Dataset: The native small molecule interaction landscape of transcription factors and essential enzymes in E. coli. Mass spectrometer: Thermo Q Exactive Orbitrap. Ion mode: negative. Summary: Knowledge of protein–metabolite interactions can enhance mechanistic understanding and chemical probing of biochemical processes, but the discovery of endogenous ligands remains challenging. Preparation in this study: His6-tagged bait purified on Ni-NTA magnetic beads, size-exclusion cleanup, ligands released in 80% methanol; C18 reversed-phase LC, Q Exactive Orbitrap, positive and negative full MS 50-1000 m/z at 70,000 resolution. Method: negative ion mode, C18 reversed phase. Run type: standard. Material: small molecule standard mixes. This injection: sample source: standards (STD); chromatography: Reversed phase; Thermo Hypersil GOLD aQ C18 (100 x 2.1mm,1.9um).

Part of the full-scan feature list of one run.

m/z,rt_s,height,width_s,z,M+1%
415.249,422,5.5e4,13,-,-
595.493,422,5.3e4,32,-,-
565.519,422,4.4e4,17,-,-
365.137,422,4.3e4,48,-,-
301.201,422,4.0e4,18,-,-
369.154,422,3.5e4,8,-,-
463.415,423,7.6e4,12,-,-
379.251,423,7.6e4,11,-,-
329.269,423,7.1e4,10,-,-
793.478,423,6.7e4,10,-,-
399.180,423,6.3e4,12,-,-
330.291,423,6.2e4,45,-,-
531.316,423,5.9e4,25,-,-
535.310,423,5.4e4,14,-,-
617.183,423,5.0e4,9,-,-
436.228,423,4.9e4,6,-,-
373.149,423,4.4e4,18,-,-
749.145,423,4.4e4,10,-,-
521.295,423,3.4e4,7,-,-
533.418,424,6.8e4,17,-,-
449.203,424,6.4e4,20,-,-
663.193,424,6.0e4,12,-,-
467.168,424,6.0e4,13,-,-
213.076,424,5.0e4,23,-,-
385.222,424,4.9e4,54,-,-
549.326,424,4.9e4,25,-,-
535.435,424,4.5e4,16,-,-
325.165,424,4.4e4,33,-,-
397.186,424,4.0e4,10,-,-
533.456,424,3.9e4,4,-,-
413.180,424,3.8e4,7,-,-
547.180,425,7.0e4,11,-,-
407.279,425,5.5e4,39,-,-
517.189,425,5.3e4,13,-,-
563.232,425,5.2e4,50,-,-
443.261,425,5.0e4,43,-,-
539.269,425,4.0e4,16,-,-
623.524,425,3.6e4,9,-,-
759.175,426,7.7e4,16,-,-
553.483,426,7.2e4,23,-,-
310.282,426,4.5e4,7,-,-
392.200,426,3.9e4,8,-,-
477.323,426,3.7e4,32,-,-
186.973,427,7.3e4,248,-,-
433.316,427,7.2e4,60,-,-
369.263,427,4.6e4,6,-,-
437.238,427,3.7e4,10,-,-
567.300,427,3.7e4,15,-,-
609.509,428,7.7e4,36,-,-
547.272,428,5.1e4,33,-,-
208.921,428,4.8e4,135,-,-
197.081,428,3.6e4,14,-,-
511.293,429,7.8e4,46,-,-
557.298,429,7.3e4,66,-,-
579.499,429,5.6e4,39,-,-
553.447,429,5.5e4,22,-,-
482.465,429,3.7e4,10,-,-
449.166,429,3.5e4,20,-,-
546.187,430,4.7e4,9,-,-
467.204,430,4.7e4,7,-,-
339.143,430,3.8e4,5,-,-
311.186,430,3.4e4,19,-,-
397.368,431,7.3e4,34,-,-
619.529,431,3.5e4,6,-,-
533.258,432,5.2e4,86,-,-
401.254,432,4.5e4,18,-,-
417.176,432,3.7e4,20,-,-
637.540,433,4.7e4,27,-,-
413.344,434,7.4e4,34,-,-
411.384,434,5.5e4,21,-,-
537.290,434,4.8e4,54,-,-
565.519,435,7.6e4,17,-,-
487.290,435,5.0e4,150,-,-
537.452,436,5.8e4,19,-,-
449.311,436,4.5e4,17,-,-
223.028,436,4.3e4,8,-,-
337.237,436,4.2e4,4,-,-
549.488,437,6.2e4,22,-,-
318.163,437,4.7e4,12,-,-
354.345,437,4.3e4,10,-,-
457.244,437,3.8e4,12,-,-
497.421,437,3.8e4,16,-,-
375.238,437,3.7e4,12,-,-
195.138,437,3.0e4,5,-,-
549.326,438,4.0e4,18,-,-
255.087,438,3.7e4,8,-,-
482.429,438,3.6e4,13,-,-
455.374,438,3.5e4,12,-,-
477.323,439,3.9e4,10,-,-
173.044,439,3.6e4,11,-,-
321.112,439,3.3e4,14,-,-
385.259,440,3.7e4,18,-,-
267.233,440,3.2e4,14,-,-
395.192,440,3.2e4,8,-,-
525.309,441,5.3e4,34,-,-
319.176,441,3.1e4,5,-,-
607.530,442,5.0e4,15,-,-
285.040,442,4.1e4,9,-,-
383.243,442,3.5e4,14,-,-
253.144,444,3.8e4,36,-,-
505.462,445,5.3e4,11,-,-
577.321,445,4.9e4,78,-,-
407.280,447,4.8e4,48,-,-
539.324,448,6.3e4,34,-,-
539.270,448,4.5e4,24,-,-
313.202,448,3.6e4,4,-,-
413.181,448,3.6e4,6,-,-
575.465,449,4.5e4,11,-,-
427.196,449,4.3e4,10,-,-
431.264,449,4.0e4,8,-,-
509.457,450,7.0e4,27,-,-
523.509,450,6.9e4,18,-,-
250.063,450,3.7e4,13,-,-
449.203,450,3.5e4,8,-,-
367.321,450,3.2e4,5,-,-
675.665,451,4.3e4,22,-,-
229.180,451,3.6e4,24,-,-
303.181,452,3.7e4,24,-,-
595.530,453,4.6e4,18,-,-
301.202,453,3.8e4,14,-,-
457.207,453,3.2e4,7,-,-
379.283,454,7.2e4,15,-,-
369.155,456,4.2e4,7,-,-
591.535,457,4.1e4,12,-,-
373.150,457,4.1e4,16,-,-
353.160,457,4.0e4,19,-,-
651.556,458,5.0e4,30,-,-
577.248,458,4.8e4,44,-,-
545.296,458,4.5e4,11,-,-
375.238,458,4.2e4,22,-,-
537.488,458,3.9e4,6,-,-
723.535,458,3.3e4,6,-,-
522.496,459,7.7e4,19,-,-
607.567,459,5.7e4,28,-,-
367.248,459,4.2e4,39,-,-
299.222,459,3.7e4,62,-,-
413.254,459,3.6e4,11,-,-
434.861,459,3.5e4,8,-,-
431.190,460,5.1e4,29,-,-
639.595,461,4.0e4,9,-,-
543.282,461,3.9e4,9,-,-
549.291,461,3.8e4,7,-,-
185.045,461,3.5e4,25,-,-
214.058,461,3.5e4,7,-,-
579.535,462,6.1e4,29,-,-
393.213,462,3.8e4,31,-,-
341.305,462,3.6e4,8,-,-
515.321,462,3.3e4,16,-,-
439.415,463,5.4e4,33,-,-
339.217,463,3.2e4,11,-,-
454.090,464,4.9e4,6,-,-
290.090,464,4.0e4,21,-,-
366.874,464,3.5e4,7,-,-
562.896,465,5.0e4,10,-,-
467.303,465,4.1e4,6,-,-
245.139,465,4.0e4,46,-,-
495.280,465,3.6e4,17,-,-
411.202,465,3.6e4,16,-,-
353.197,465,3.5e4,8,-,-
413.181,465,3.5e4,17,-,-
334.158,467,3.4e4,5,-,-
321.155,467,3.2e4,5,-,-
551.539,468,5.9e4,15,-,-
253.144,468,3.8e4,13,-,-
451.451,468,3.8e4,7,-,-
813.563,469,7.7e4,4,-,-
535.509,469,5.5e4,24,-,-
605.551,469,5.1e4,48,-,-
243.087,469,4.1e4,50,-,-
675.666,469,4.0e4,52,-,-
801.563,470,7.9e4,4,-,-
250.063,470,4.5e4,28,-,-
253.107,470,4.0e4,53,-,-
227.053,470,3.9e4,6,-,-
495.244,470,3.4e4,23,-,-
623.561,471,7.6e4,30,-,-
399.275,471,4.7e4,26,-,-
383.243,471,3.9e4,21,-,-
405.176,471,3.3e4,13,-,-
329.124,471,3.2e4,7,-,-
301.202,472,4.9e4,33,-,-
579.301,472,4.7e4,24,-,-
291.144,472,4.6e4,79,-,-
434.861,472,4.4e4,9,-,-
453.926,472,4.1e4,11,-,-
505.302,472,3.8e4,12,-,-
250.144,472,3.4e4,5,-,-
195.138,472,3.3e4,32,-,-
620.570,473,3.8e4,11,-,-
383.170,473,3.3e4,15,-,-
565.556,474,5.2e4,18,-,-
373.150,475,4.3e4,27,-,-
619.566,476,7.5e4,27,-,-
334.158,476,3.5e4,7,-,-
386.904,477,4.6e4,72,-,-
549.291,477,4.2e4,8,-,-
325.128,477,3.9e4,15,-,-
451.452,477,3.8e4,11,-,-
363.166,478,5.0e4,157,-,-
509.260,478,4.6e4,12,-,-
353.197,478,3.9e4,9,-,-
693.603,479,3.6e4,9,-,-
255.087,480,4.8e4,126,-,-
467.250,480,4.7e4,52,-,-
297.206,480,4.6e4,46,-,-
216.054,480,4.6e4,57,-,-
250.929,480,3.9e4,14,-,-
509.420,480,3.8e4,13,-,-
287.071,480,3.7e4,17,-,-
451.415,481,4.5e4,22,-,-
413.254,481,3.9e4,13,-,-
502.849,482,5.5e4,140,-,-
374.189,482,4.8e4,95,-,-
308.081,482,4.2e4,36,-,-
250.144,482,3.9e4,10,-,-
343.249,482,3.2e4,10,-,-
677.608,483,6.1e4,31,-,-
230.899,483,4.7e4,94,-,-
403.270,483,4.0e4,34,-,-
355.249,483,3.4e4,10,-,-
564.543,484,5.0e4,23,-,-
363.202,484,4.6e4,41,-,-
191.107,484,4.4e4,192,-,-
395.316,484,4.4e4,100,-,-
229.180,484,3.8e4,28,-,-
397.186,484,3.6e4,47,-,-
270.252,484,3.6e4,12,-,-
621.582,485,4.6e4,9,-,-
495.281,485,3.4e4,7,-,-
535.545,486,4.9e4,82,-,-
606.891,486,3.7e4,12,-,-
225.149,486,3.4e4,17,-,-
413.181,489,4.0e4,12,-,-
173.044,489,3.9e4,49,-,-
369.264,489,3.9e4,64,-,-
511.293,489,3.6e4,10,-,-
620.857,490,6.1e4,121,-,-
649.614,490,4.1e4,18,-,-
472.857,491,5.4e4,107,-,-
539.269,491,5.1e4,30,-,-
466.915,491,4.5e4,17,-,-
461.275,491,4.1e4,16,-,-
551.504,491,3.9e4,17,-,-
549.291,491,3.6e4,11,-,-
309.173,491,3.3e4,9,-,-
268.895,492,4.6e4,102,-,-
427.197,492,4.4e4,40,-,-
153.091,492,4.2e4,40,-,-
441.212,492,3.5e4,7,-,-
522.878,493,7.1e4,104,-,-
538.902,493,4.3e4,64,-,-
610.828,493,4.0e4,14,-,-
365.181,494,4.6e4,80,-,-
227.053,494,4.0e4,37,-,-
313.191,494,3.8e4,12,-,-
533.260,495,5.2e4,102,-,-
481.228,495,4.6e4,57,-,-
393.213,495,4.5e4,30,-,-
300.153,495,3.4e4,10,-,-
403.233,496,4.5e4,53,-,-
509.296,496,4.3e4,14,-,-
593.586,496,4.1e4,19,-,-
454.891,497,6.7e4,100,-,-
542.841,497,5.7e4,98,-,-
590.865,497,5.4e4,63,-,-
665.608,497,5.1e4,22,-,-
214.058,497,4.5e4,96,-,-
401.254,497,4.2e4,49,-,-
303.181,497,4.1e4,43,-,-
547.275,497,3.9e4,13,-,-
485.238,497,3.8e4,12,-,-
250.929,497,3.8e4,15,-,-
329.124,497,3.6e4,13,-,-
355.249,497,3.2e4,9,-,-
404.200,498,4.1e4,37,-,-
474.853,499,4.4e4,68,-,-
348.908,500,5.7e4,123,-,-
481.462,500,4.5e4,19,-,-
243.066,500,4.2e4,27,-,-
270.892,500,4.2e4,33,-,-
688.845,500,3.5e4,4,-,-
570.836,501,5.2e4,122,-,-
704.814,501,4.8e4,44,-,-
245.139,501,4.7e4,55,-,-
577.556,501,4.0e4,15,-,-
524.873,501,4.0e4,54,-,-
511.293,501,3.4e4,11,-,-
160.975,501,3.4e4,10,-,-
608.832,502,5.3e4,80,-,-
531.280,502,4.5e4,7,-,-
358.936,502,3.8e4,7,-,-
495.244,503,4.2e4,13,-,-
173.081,503,4.1e4,81,-,-
467.447,504,3.9e4,12,-,-
805.595,505,6.6e4,4,-,-
411.202,505,3.6e4,13,-,-
416.895,506,7.5e4,154,-,-
549.560,506,5.1e4,74,-,-
661.614,506,5.0e4,20,-,-
553.283,506,4.6e4,97,-,-
329.233,506,4.0e4,75,-,-
385.259,507,4.6e4,135,-,-
334.158,507,3.4e4,6,-,-
309.172,507,3.4e4,8,-,-
290.090,508,4.6e4,38,-,-
397.186,508,4.6e4,32,-,-
250.063,508,4.3e4,31,-,-
173.044,508,4.0e4,10,-,-
467.250,508,4.0e4,9,-,-
413.327,508,4.0e4,6,-,-
225.149,508,4.0e4,7,-,-
392.200,508,3.7e4,19,-,-
630.883,508,3.5e4,24,-,-
455.264,508,3.4e4,9,-,-
467.410,509,4.9e4,37,-,-
151.039,509,4.9e4,65,-,-
398.928,509,4.6e4,63,-,-
383.171,509,4.2e4,15,-,-
413.254,509,4.2e4,36,-,-
159.065,510,4.4e4,123,-,-
374.190,510,4.0e4,14,-,-
505.301,510,4.0e4,15,-,-
517.301,511,5.7e4,160,-,-
432.232,511,4.3e4,14,-,-
305.160,511,4.1e4,30,-,-
319.176,511,3.8e4,11,-,-
415.270,511,3.8e4,8,-,-
555.213,511,3.6e4,11,-,-
403.233,512,4.3e4,13,-,-
457.207,512,4.0e4,18,-,-
325.274,512,3.9e4,12,-,-
561.290,513,4.8e4,128,-,-
534.902,513,4.1e4,28,-,-
329.124,513,3.5e4,10,-,-
539.270,514,3.6e4,7,-,-
309.174,514,3.5e4,4,-,-
437.239,515,5.0e4,138,-,-
369.264,515,4.9e4,47,-,-
343.249,515,3.7e4,13,-,-
509.296,515,3.6e4,10,-,-
253.144,516,4.4e4,73,-,-
456.887,516,3.8e4,12,-,-
421.244,516,3.3e4,8,-,-
153.091,517,4.3e4,22,-,-
509.420,517,4.0e4,15,-,-
358.936,517,3.9e4,11,-,-
511.293,517,3.3e4,8,-,-
600.894,518,6.9e4,91,-,-
502.137,518,5.8e4,166,-,-
353.160,518,4.4e4,41,-,-
358.195,518,4.0e4,19,-,-
311.113,518,3.4e4,13,-,-
243.066,519,4.4e4,15,-,-
537.291,519,4.3e4,52,-,-
606.891,519,4.1e4,17,-,-
253.180,519,4.0e4,39,-,-
195.138,519,3.8e4,40,-,-
299.222,519,3.8e4,9,-,-
567.300,520,5.3e4,108,-,-
383.170,520,4.1e4,6,-,-
754.836,520,4.1e4,29,-,-
466.915,520,4.0e4,5,-,-
451.379,520,3.8e4,11,-,-
605.478,521,6.3e4,8,-,-
394.604,522,7.8e4,113,-,-
704.815,522,4.6e4,43,-,-
688.844,522,4.6e4,15,-,-
485.275,522,4.2e4,11,-,-
287.071,522,3.7e4,11,-,-
493.229,522,3.5e4,8,-,-
571.497,523,6.7e4,8,-,-
495.245,523,3.9e4,6,-,-
321.155,523,3.6e4,6,-,-
403.270,524,4.8e4,31,-,-
197.081,524,4.8e4,84,-,-
605.587,525,6.9e4,35,-,-
399.275,525,4.5e4,15,-,-
501.306,525,4.1e4,8,-,-
225.149,525,3.6e4,8,-,-
538.902,525,3.5e4,8,-,-
466.470,527,6.6e4,43,-,-
717.713,527,5.0e4,43,-,-
151.039,527,4.1e4,30,-,-
329.124,527,3.9e4,33,-,-
539.270,528,4.7e4,46,-,-
231.123,528,4.4e4,39,-,-
404.200,528,4.3e4,25,-,-
589.901,529,5.4e4,120,-,-
549.327,529,4.8e4,115,-,-
367.248,529,4.6e4,118,-,-
764.865,529,4.3e4,32,-,-
173.081,529,4.0e4,12,-,-
509.296,529,3.8e4,14,-,-
255.066,529,3.8e4,11,-,-
525.291,529,3.8e4,7,-,-
534.902,529,3.6e4,4,-,-
565.519,529,3.5e4,9,-,-
686.849,530,7.4e4,122,-,-
630.883,530,4.8e4,29,-,-
638.823,530,4.6e4,9,-,-
